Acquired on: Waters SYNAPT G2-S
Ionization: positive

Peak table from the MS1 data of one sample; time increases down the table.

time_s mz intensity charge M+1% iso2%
528 294.117 5.1e2 - - -
528 292.157 4.6e2 - - -
529 278.123 8.7e2 1 26 -
530 231.098 1.2e3 - - -
530 289.151 1.0e3 - - -
530 353.156 5.2e2 - - -
530 253.154 4.4e2 - - -
530 235.092 4.0e2 - - -
531 254.077 1.0e3 - - -
531 217.082 6.1e2 - - -
531 253.093 5.4e2 - - -
531 610.281 5.1e2 - - -
531 156.077 4.7e2 - - -
531 347.156 3.9e2 - - -
532 115.087 9.3e2 - - -
532 254.148 6.3e2 - - -
532 259.128 3.9e2 - - -
534 158.129 1.8e3 - - -
534 145.060 1.8e3 - - -
534 343.122 1.6e3 - - -
534 145.049 1.5e3 1 11 -
534 319.150 1.4e3 - - -
534 133.097 1.4e3 - - -
534 268.300 9.1e2 - - -
534 260.088 8.4e2 - - -
534 114.066 7.3e2 - - -
534 212.092 6.8e2 - - -
534 213.049 5.7e2 - - -
534 687.200 5.6e2 - - -
534 225.086 5.4e2 - - -
534 480.133 4.5e2 - - -
534 122.027 4.3e2 - - -
534 342.140 4.2e2 - - -
534 228.169 3.9e2 - - -
535 487.163 8.2e2 - - -
535 151.984 6.8e2 - - -
535 127.039 6.2e2 - - -
535 374.129 6.1e2 - - -
535 496.129 5.2e2 - - -
535 225.125 4.5e2 - - -
535 612.180 4.0e2 - - -
537 173.021 4.1e2 - - -
538 822.988 1.7e3 1 28 38
539 248.021 1.6e3 - - -
539 478.009 1.3e3 - - -
539 363.015 1.1e3 - - -
539 650.499 9.0e2 - - -
539 522.200 8.8e2 - - -
539 133.028 7.4e2 - - -
539 708.994 7.4e2 - - -
539 515.144 5.2e2 - - -
539 766.490 4.9e2 - - -
539 728.929 4.2e2 - - -
540 611.178 4.4e2 - - -
542 332.156 1.7e3 - - -
542 253.093 6.8e2 - - -
542 254.077 6.4e2 - - -
543 295.149 1.2e3 1 13 -
543 388.393 4.2e2 - - -
544 114.066 7.7e2 - - -
545 364.062 1.2e3 - - -
545 374.128 8.7e2 - - -
545 260.087 7.6e2 - - -
545 321.083 5.5e2 - - -
545 408.052 4.4e2 - - -
545 421.082 4.0e2 - - -
545 543.137 4.0e2 - - -
548 765.494 1.2e3 1 59 -
548 535.503 1.1e3 1 48 -
548 133.028 1.1e3 - - -
548 650.497 1.0e3 - - -
548 651.496 7.3e2 - - -
548 287.136 6.7e2 - - -
548 728.925 5.7e2 - - -
548 230.995 4.4e2 - - -
549 353.112 1.1e3 - - -
549 712.949 4.5e2 - - -
550 192.050 1.2e3 - - -
550 835.238 8.5e2 - - -
550 737.506 5.5e2 1 56 -
550 638.300 4.1e2 - - -
551 335.073 6.3e2 - - -
551 724.337 4.5e2 - - -
552 363.017 1.1e3 - - -
552 173.021 5.6e2 - - -
552 795.003 4.8e2 - - -
552 106.050 4.2e2 - - -
553 203.066 8.7e2 - - -
553 221.076 8.6e2 - - -
553 130.050 8.5e2 - - -
553 761.209 4.5e2 - - -
555 459.474 7.3e2 - - -
556 206.045 7.7e2 - - -
556 836.233 4.6e2 1 36 -
557 833.239 1.9e3 - - -
557 136.062 1.1e3 - - -
557 236.149 1.0e3 - - -
557 541.173 4.2e2 - - -
558 298.097 1.7e3 - - -
558 126.055 1.3e3 - - -
558 260.087 1.1e3 - - -
558 364.063 9.9e2 1 25 -
558 410.165 9.1e2 - - -
558 182.081 8.5e2 - - -
558 533.220 4.1e2 - - -
558 310.138 4.1e2 - - -
558 365.105 3.8e2 - - -
560 332.144 1.6e3 - - -
560 204.153 1.4e3 - - -
560 255.134 1.4e3 - - -
560 443.165 6.3e2 - - -
560 283.129 5.6e2 - - -
560 110.060 5.1e2 - - -
560 170.081 5.0e2 - - -
560 688.199 4.0e2 - - -
561 458.471 1.6e3 - - -
561 158.129 8.5e2 - - -
561 236.093 3.9e2 - - -
561 527.157 3.8e2 - - -
562 180.102 1.4e3 - - -
562 287.135 1.3e3 - - -
562 263.081 4.5e2 - - -
562 240.232 4.4e2 - - -
562 248.112 4.4e2 - - -
562 290.144 4.0e2 - - -
563 247.105 4.2e2 - - -
564 223.075 1.3e3 - - -
564 134.027 1.3e3 - - -
564 112.050 9.7e2 - - -
564 612.182 4.7e2 1 48 -
564 319.126 4.6e2 - - -
564 283.127 4.4e2 - - -
564 293.169 3.8e2 - - -
565 275.160 6.6e2 1 20 -
565 284.086 3.9e2 - - -
566 687.200 7.2e2 - - -
567 180.088 1.9e3 - - -
567 186.022 1.1e3 - - -
567 250.038 6.5e2 - - -
568 243.043 6.8e2 - - -
568 762.216 5.1e2 - - -
568 307.059 4.7e2 - - -
568 836.237 3.8e2 1 60 -
569 428.175 1.6e3 1 25 -
569 358.113 1.1e3 1 12 -
569 182.081 8.5e2 - - -
569 838.301 6.9e2 - - -
569 331.146 4.1e2 - - -
569 380.096 3.8e2 - - -
570 210.112 9.7e2 - - -
570 273.144 7.6e2 - - -
570 289.047 7.0e2 - - -
570 241.116 4.9e2 - - -
570 292.156 4.9e2 - - -
572 348.140 1.6e3 1 27 -
572 138.055 7.7e2 - - -
572 275.157 4.0e2 - - -
572 273.119 3.9e2 - - -
573 238.155 3.8e2 - - -
574 124.087 1.4e3 - - -
574 170.092 1.2e3 - - -
574 249.144 1.1e3 - - -
574 749.282 4.0e2 1 39 -
575 401.119 6.5e2 1 22 -
575 208.169 6.1e2 - - -
575 406.170 4.3e2 - - -
576 152.057 9.1e2 - - -
576 251.159 8.8e2 - - -
576 385.147 4.3e2 1 33 -
576 659.229 4.0e2 - - -
576 836.244 3.8e2 - - -
577 180.088 1.7e3 - - -
577 526.124 1.6e3 - - -
577 290.086 1.4e3 - - -
577 308.097 8.9e2 - - -
578 672.193 1.1e3 - - -
578 688.166 9.1e2 1 27 -
578 470.148 7.3e2 - - -
578 289.047 6.4e2 - - -
578 487.505 5.9e2 - - -
578 227.111 5.1e2 - - -
578 204.086 3.8e2 - - -
579 189.135 1.4e3 - - -
579 315.084 8.6e2 1 19 -
579 299.109 8.0e2 - - -
579 289.050 6.7e2 - - -
579 283.139 5.7e2 - - -
579 487.158 4.4e2 1 36 -
579 616.254 4.1e2 - - -
579 212.237 4.0e2 - - -
579 256.117 3.9e2 - - -
580 289.150 8.4e2 - - -
580 243.043 6.7e2 - - -
580 611.186 5.6e2 - - -
580 381.146 4.6e2 - - -
581 534.098 1.2e3 - - -
582 335.155 6.9e2 - - -
582 491.085 4.3e2 - - -
584 526.125 1.6e3 1 31 -
584 314.035 3.8e2 - - -
585 507.061 5.3e2 - - -
585 836.236 4.5e2 - - -
585 245.113 4.0e2 - - -
586 199.107 7.0e2 - - -
586 576.757 5.6e2 2 58 -
586 336.894 4.4e2 - - -
587 280.964 1.5e3 - - -
587 182.987 3.9e2 - - -
588 277.151 5.7e2 - - -
588 158.951 4.8e2 - - -
589 238.038 1.4e3 - - -
589 534.098 8.5e2 - - -
589 341.046 8.2e2 - - -
589 416.858 5.5e2 - - -
589 221.012 5.2e2 - - -
590 296.097 5.3e2 - - -
592 507.060 7.6e2 - - -
592 394.073 6.1e2 - - -
592 491.087 5.6e2 - - -
593 205.118 1.8e3 1 12 -
594 219.134 4.5e2 - - -
599 136.931 9.0e2 - - -
599 201.957 6.9e2 - - -
599 612.184 4.3e2 - - -
600 460.959 1.8e3 - - -
600 291.130 1.6e3 - - -
600 291.001 1.4e3 - - -
600 184.073 1.3e3 - - -
600 393.981 1.1e3 - - -
600 652.982 1.1e3 - - -
600 640.930 9.3e2 - - -
600 361.008 9.1e2 - - -
600 317.018 8.6e2 - - -
600 156.066 8.0e2 - - -
600 116.071 7.9e2 - - -
600 835.237 7.1e2 - - -
600 140.002 6.8e2 - - -
600 197.140 6.1e2 - - -
600 401.214 4.7e2 - - -
600 460.951 4.5e2 - - -
600 318.999 4.5e2 - - -
600 239.139 3.8e2 - - -
601 734.980 1.9e3 1 59 26
601 124.991 1.3e3 - - -
601 761.221 7.8e2 - - -
601 158.093 7.1e2 - - -
601 433.991 6.1e2 - - -
601 438.980 5.2e2 - - -
601 638.294 4.7e2 - - -
601 722.929 4.2e2 - - -
601 223.144 4.1e2 - - -
601 311.101 3.8e2 - - -
602 542.952 1.8e3 - - -
602 426.003 1.4e3 - - -
602 427.002 9.9e2 - - -
602 389.115 9.6e2 1 36 -
602 816.978 6.9e2 - - -
602 211.045 6.3e2 - - -
602 626.951 6.2e2 - - -
602 111.010 6.0e2 - - -
602 599.055 5.5e2 - - -
602 638.301 4.9e2 - - -
602 168.981 4.7e2 - - -
602 434.924 4.6e2 - - -
602 688.987 4.3e2 - - -
602 284.031 4.2e2 - - -
602 485.978 4.1e2 - - -
603 372.010 1.6e3 - - -
603 756.949 1.1e3 - - -
603 437.986 1.1e3 2 50 -
603 634.972 8.1e2 2 82 -
603 689.487 5.9e2 - - -
603 840.948 5.7e2 - - -
603 350.927 5.0e2 - - -
603 592.976 4.8e2 - - -
603 433.927 4.4e2 - - -
603 176.122 4.0e2 - - -
604 213.037 1.3e3 - - -
604 838.949 9.8e2 - - -
604 171.030 8.7e2 - - -
604 240.041 7.1e2 - - -
604 506.007 6.7e2 - - -
604 758.951 4.2e2 - - -
604 171.043 4.2e2 - - -
604 426.974 4.0e2 - - -
605 294.969 1.1e3 - - -
605 491.028 8.7e2 - - -
605 185.041 8.5e2 - - -
605 646.923 6.7e2 - - -
605 158.092 6.4e2 - - -
605 394.970 6.4e2 - - -
605 184.045 6.3e2 - - -
605 142.053 5.6e2 - - -
605 507.006 4.8e2 - - -
605 220.009 4.1e2 - - -
606 624.951 1.6e3 1 48 -
606 432.926 1.3e3 - - -
606 196.993 1.3e3 - - -
606 206.990 1.1e3 - - -
606 230.991 8.3e2 - - -
606 208.969 8.0e2 - - -
606 138.964 6.7e2 - - -
606 143.969 6.4e2 - - -
606 122.045 6.3e2 - - -
606 277.003 4.0e2 - - -
607 180.975 1.9e3 1 21 -
607 225.009 1.7e3 - - -
607 143.019 1.4e3 - - -
607 250.980 1.4e3 1 26 -
607 681.498 1.3e3 - - -
607 206.990 1.3e3 - - -
607 477.987 1.2e3 2 68 -
607 548.945 1.1e3 - - -
607 550.941 6.9e2 - - -
607 549.944 6.7e2 - - -
607 211.024 6.0e2 - - -
607 240.986 5.8e2 - - -
607 479.487 5.6e2 - - -
607 221.029 5.1e2 - - -
607 335.952 5.0e2 - - -
607 227.007 4.9e2 - - -
607 241.037 4.8e2 - - -
607 178.016 4.7e2 - - -
607 179.991 4.6e2 - - -
607 182.998 4.6e2 - - -
607 193.016 4.4e2 - - -
607 575.502 4.3e2 - - -
607 141.051 3.9e2 - - -
608 140.055 1.8e3 - - -
608 169.046 1.5e3 - - -
608 125.008 1.5e3 - - -
608 323.000 1.4e3 2 41 -
608 728.021 1.4e3 2 75 -
608 440.982 1.3e3 2 45 -
608 584.981 1.2e3 2 77 -
608 490.025 1.2e3 - - -
608 692.983 1.2e3 2 74 -
608 529.975 1.2e3 - - -
608 439.983 1.0e3 2 68 -
608 168.050 9.3e2 - - -
608 196.009 9.2e2 - - -
608 651.982 8.6e2 2 63 -
608 650.982 8.3e2 2 77 -
608 489.473 7.8e2 2 85 -
608 596.969 7.6e2 2 56 -
608 177.998 7.2e2 - - -
608 152.019 7.2e2 - - -
608 234.994 6.8e2 - - -
608 140.988 6.6e2 - - -
608 265.019 6.5e2 - - -
608 447.975 6.4e2 - - -
608 703.965 6.3e2 - - -
608 214.038 6.2e2 - - -
608 336.947 5.8e2 - - -
608 703.024 5.8e2 - - -
608 197.029 5.6e2 - - -
608 167.019 5.6e2 - - -
608 340.005 5.6e2 - - -
608 222.985 5.4e2 - - -
608 452.968 5.3e2 - - -
608 633.973 5.3e2 2 114 -
608 340.974 5.2e2 - - -
608 664.976 5.2e2 - - -
608 330.989 4.9e2 - - -
608 102.009 4.7e2 - - -
608 233.976 4.5e2 - - -
608 762.944 4.4e2 - - -
608 530.971 4.2e2 - - -
608 341.002 4.2e2 - - -
608 101.020 4.2e2 - - -
608 196.052 4.1e2 - - -
608 233.014 4.1e2 - - -
609 681.996 1.8e3 2 83 -
609 167.036 1.7e3 - - -
609 432.995 1.6e3 - - -
609 436.987 1.6e3 2 65 -
609 283.029 1.5e3 - - -
609 210.024 1.5e3 - - -
609 332.985 1.5e3 2 65 -
609 274.041 1.5e3 - - -
609 739.006 1.5e3 2 135 -
609 585.983 1.5e3 2 52 -
609 215.003 1.4e3 - - -
609 419.013 1.3e3 - - -
609 533.001 1.3e3 2 63 -
609 260.171 1.3e3 - - -
609 339.004 1.3e3 - - -
609 846.507 1.2e3 2 80 -
609 640.999 1.2e3 2 52 -
609 273.045 1.2e3 - - -
609 212.040 1.1e3 - - -
609 640.000 1.1e3 2 58 -
609 543.985 1.0e3 2 108 -
609 547.981 1.0e3 - - -
609 225.988 9.1e2 - - -
609 836.523 9.0e2 - - -
609 788.497 8.8e2 2 108 -
609 691.982 8.7e2 2 93 -
609 303.019 8.6e2 - - -
609 144.032 7.6e2 - - -
